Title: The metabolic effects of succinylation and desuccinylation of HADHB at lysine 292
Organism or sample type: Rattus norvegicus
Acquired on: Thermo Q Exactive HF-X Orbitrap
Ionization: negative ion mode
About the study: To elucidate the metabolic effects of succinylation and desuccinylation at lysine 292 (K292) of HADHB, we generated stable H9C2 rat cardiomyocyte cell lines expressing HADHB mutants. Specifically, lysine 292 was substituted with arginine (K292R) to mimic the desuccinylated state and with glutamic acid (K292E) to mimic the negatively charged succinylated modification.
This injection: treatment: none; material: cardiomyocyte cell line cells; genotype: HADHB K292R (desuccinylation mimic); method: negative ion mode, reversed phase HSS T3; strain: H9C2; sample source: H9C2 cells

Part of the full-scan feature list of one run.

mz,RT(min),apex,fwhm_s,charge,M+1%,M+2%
151.061,4.57,1.1e6,97,-,-,-
151.990,4.57,1.0e6,5,-,-,-
102.055,4.57,9.4e5,32,-,-,-
244.984,4.57,9.3e5,77,-,-,-
261.961,4.57,8.1e5,43,-,-,-
160.892,4.57,6.1e5,29,-,-,-
131.090,4.57,6.1e5,10,-,-,-
225.007,4.58,3.8e6,5,-,-,-
277.016,4.58,3.8e6,4,-,-,-
301.060,4.58,1.9e6,3,-,-,-
279.011,4.58,1.4e6,4,-,-,-
283.454,4.58,8.3e5,13,-,-,-
208.930,4.58,8.1e5,19,-,-,-
141.009,4.58,8.0e5,6,-,-,-
139.039,4.58,5.7e5,22,-,-,-
144.029,4.58,5.0e5,48,-,-,-
225.025,4.59,4.6e6,5,-,-,-
144.991,4.59,6.7e5,19,-,-,-
299.026,4.62,3.8e6,5,-,-,-
300.026,4.62,9.1e5,8,-,-,-
720.869,4.62,9.0e5,3,-,-,-
346.055,4.62,8.2e5,60,-,-,-
353.012,4.62,7.4e5,3,-,-,-
217.002,4.63,4.3e6,98,-,-,-
554.217,4.63,1.2e6,4,-,-,-
558.901,4.63,5.9e5,13,-,-,-
132.029,4.63,5.3e5,16,-,-,-
279.082,4.63,4.4e5,3,-,-,-
318.589,4.63,4.3e5,9,-,-,-
317.015,4.64,2.5e6,9,1,20,-
181.122,4.64,2.0e6,4,-,-,-
442.015,4.64,7.5e5,25,-,-,-
247.095,4.64,6.2e5,5,-,-,-
96.921,4.64,3.9e5,15,-,-,-
269.139,4.65,1.2e6,5,-,-,-
322.166,4.65,1.0e6,9,-,-,-
316.158,4.65,6.2e5,4,-,-,-
97.065,4.65,5.7e5,11,-,-,-
241.107,4.65,4.6e5,7,-,-,-
168.102,4.66,1.5e6,5,-,-,-
208.983,4.66,1.2e6,6,-,-,-
223.096,4.66,8.1e5,6,-,-,-
153.055,4.66,5.4e5,19,-,-,-
159.893,4.66,4.7e5,11,-,-,-
108.901,4.66,4.4e5,10,-,-,-
283.155,4.66,3.8e5,7,-,-,-
128.040,4.66,3.6e5,11,-,-,-
180.989,4.68,5.6e5,74,-,-,-
260.976,4.68,3.7e5,13,-,-,-
177.055,4.69,5.0e6,6,1,11,-
302.143,4.69,3.8e6,5,1,16,-
133.065,4.69,8.7e5,9,-,-,-
259.118,4.69,6.4e5,7,-,-,-
634.174,4.69,5.9e5,3,-,-,-
234.158,4.69,5.6e5,11,-,-,-
410.563,4.69,4.8e5,13,-,-,-
245.139,4.69,4.4e5,30,-,-,-
137.034,4.70,4.5e6,6,1,7,-
219.106,4.70,2.9e6,5,-,-,-
253.107,4.70,2.6e6,6,1,14,-
88.011,4.70,6.5e5,76,-,-,-
251.128,4.70,4.1e5,12,-,-,-
94.989,4.70,3.9e5,32,-,-,-
113.054,4.70,3.8e5,9,-,-,-
120.037,4.72,2.7e6,310,-,-,-
289.101,4.72,1.9e6,5,-,-,-
189.113,4.72,1.3e6,15,-,-,-
139.112,4.72,1.1e6,11,-,-,-
255.123,4.72,8.5e5,5,-,-,-
93.034,4.72,5.0e5,14,-,-,-
257.139,4.72,4.9e5,10,-,-,-
242.079,4.72,4.8e5,8,-,-,-
83.024,4.72,4.1e5,10,-,-,-
227.164,4.72,3.5e5,6,-,-,-
168.030,4.73,1.6e6,5,-,-,-
256.994,4.73,4.9e5,6,-,-,-
415.093,4.73,4.7e5,5,-,-,-
182.045,4.73,4.1e5,6,-,-,-
211.133,4.74,2.5e6,7,-,-,-
339.144,4.74,9.1e5,5,-,-,-
111.007,4.74,7.8e5,38,-,-,-
271.154,4.74,6.6e5,7,-,-,-
285.170,4.74,4.9e5,9,-,-,-
294.981,4.74,4.6e5,8,-,-,-
138.134,4.74,4.0e5,10,-,-,-
78.961,4.74,3.9e5,5,-,-,-
253.144,4.75,3.2e6,5,1,16,-
277.107,4.75,1.8e6,5,-,-,-
142.019,4.75,1.6e6,102,-,-,-
281.140,4.75,1.4e6,15,-,-,-
192.958,4.75,8.5e5,27,-,-,-
169.050,4.75,8.1e5,11,-,-,-
297.242,4.75,6.7e5,74,-,-,-
156.066,4.75,5.5e5,73,-,-,-
96.976,4.75,4.7e5,7,-,-,-
298.130,4.75,4.0e5,5,-,-,-
155.034,4.75,4.0e5,10,-,-,-
215.198,4.75,3.9e5,7,-,-,-
110.898,4.75,3.8e5,16,-,-,-
156.029,4.75,3.5e5,8,-,-,-
256.235,4.77,4.1e6,315,-,-,-
180.029,4.77,1.4e6,7,-,-,-
460.211,4.77,6.1e5,9,-,-,-
294.481,4.78,1.5e6,54,-,-,-
239.090,4.78,4.6e5,9,-,-,-
153.091,4.78,4.5e5,9,-,-,-
187.133,4.79,2.4e6,5,-,-,-
118.968,4.79,1.4e6,53,-,-,-
236.128,4.79,5.1e5,4,-,-,-
237.133,4.79,4.8e5,4,-,-,-
180.066,4.79,4.3e5,10,-,-,-
125.035,4.79,4.0e5,13,-,-,-
163.075,4.80,8.6e5,9,-,-,-
236.078,4.80,5.7e5,7,-,-,-
83.035,4.80,5.2e5,29,-,-,-
144.074,4.80,4.0e5,11,-,-,-
272.089,4.80,3.9e5,8,-,-,-
340.122,4.81,1.7e6,7,-,-,-
142.050,4.81,1.1e6,98,-,-,-
279.124,4.81,1.0e6,6,-,-,-
492.124,4.81,8.4e5,5,-,-,-
236.095,4.81,7.3e5,8,-,-,-
223.082,4.81,6.1e5,3,-,-,-
94.029,4.81,4.3e5,12,-,-,-
191.107,4.81,4.2e5,10,-,-,-
127.112,4.81,3.8e5,11,-,-,-
238.968,4.81,3.5e5,6,-,-,-
155.865,4.81,3.5e5,7,-,-,-
285.033,4.83,3.0e6,5,-,-,-
301.201,4.83,5.6e5,10,-,-,-
323.028,4.83,4.6e5,19,-,-,-
127.050,4.84,4.5e5,20,-,-,-
365.117,4.85,2.0e6,5,-,-,-
193.089,4.85,1.1e6,7,-,-,-
300.107,4.85,7.6e5,5,-,-,-
97.029,4.85,6.0e5,26,-,-,-
119.946,4.85,5.7e5,43,-,-,-
297.167,4.85,5.3e5,5,-,-,-
158.126,4.85,5.2e5,53,-,-,-
156.894,4.85,4.3e5,56,-,-,-
196.047,4.85,3.9e5,16,-,-,-
186.166,4.87,2.1e6,5,-,-,-
302.107,4.87,1.8e6,5,-,-,-
289.009,4.87,1.0e6,38,-,-,-
284.134,4.87,9.7e5,6,-,-,-
304.103,4.87,6.1e5,6,-,-,-
213.186,4.87,5.7e5,72,-,-,-
127.153,4.87,5.6e5,5,-,-,-
215.032,4.87,4.9e5,20,-,-,-
126.517,4.87,4.9e5,5,-,-,-
287.140,4.87,4.7e5,3,-,-,-
259.155,4.87,4.6e5,5,-,-,-
172.097,4.87,4.5e5,9,-,-,-
149.024,4.87,4.4e5,74,-,-,-
273.134,4.87,3.7e5,14,-,-,-
154.091,4.88,2.0e6,4,-,-,-
299.096,4.88,1.1e6,6,-,-,-
207.141,4.88,1.0e6,5,-,-,-
127.143,4.88,7.9e5,5,-,-,-
155.107,4.88,5.9e5,16,-,-,-
259.010,4.88,5.6e5,6,-,-,-
193.098,4.89,2.3e6,10,-,-,-
171.027,4.89,1.2e6,71,-,-,-
223.018,4.89,7.3e5,27,-,-,-
212.910,4.89,5.6e5,60,-,-,-
207.068,4.89,5.4e5,7,-,-,-
278.143,4.90,2.2e6,4,-,-,-
166.013,4.90,1.5e6,8,-,-,-
351.112,4.90,9.1e5,10,-,-,-
146.965,4.90,7.7e5,76,-,-,-
269.176,4.90,5.2e5,7,-,-,-
267.123,4.90,4.7e5,58,-,-,-
229.050,4.90,4.3e5,8,-,-,-
108.901,4.90,4.2e5,38,-,-,-
179.070,4.90,4.0e5,10,-,-,-
427.024,4.90,4.0e5,11,-,-,-
147.044,4.91,2.4e6,4,-,-,-
213.112,4.91,2.2e6,8,1,16,-
172.142,4.91,1.0e6,85,-,-,-
197.081,4.91,6.4e5,14,-,-,-
548.957,4.91,5.6e5,17,-,-,-
121.101,4.91,4.6e5,4,-,-,-
170.045,4.91,3.8e5,18,-,-,-
103.002,4.91,3.7e5,41,-,-,-
218.006,4.91,3.6e5,20,-,-,-
524.929,4.93,9.6e5,40,-,-,-
274.202,4.93,9.2e5,3,-,-,-
246.170,4.93,6.8e5,3,-,-,-
230.122,4.93,5.5e5,5,-,-,-
315.229,4.93,5.4e5,4,-,-,-
339.144,4.93,5.2e5,7,-,-,-
94.029,4.93,4.9e5,28,-,-,-
169.122,4.93,4.4e5,40,-,-,-
556.230,4.94,1.2e6,3,-,-,-
100.003,4.94,4.7e5,22,-,-,-
298.165,4.94,4.7e5,5,-,-,-
283.137,4.95,7.8e5,5,-,-,-
370.168,4.95,7.5e5,5,-,-,-
96.976,4.95,5.3e5,14,-,-,-
160.892,4.95,5.1e5,38,-,-,-
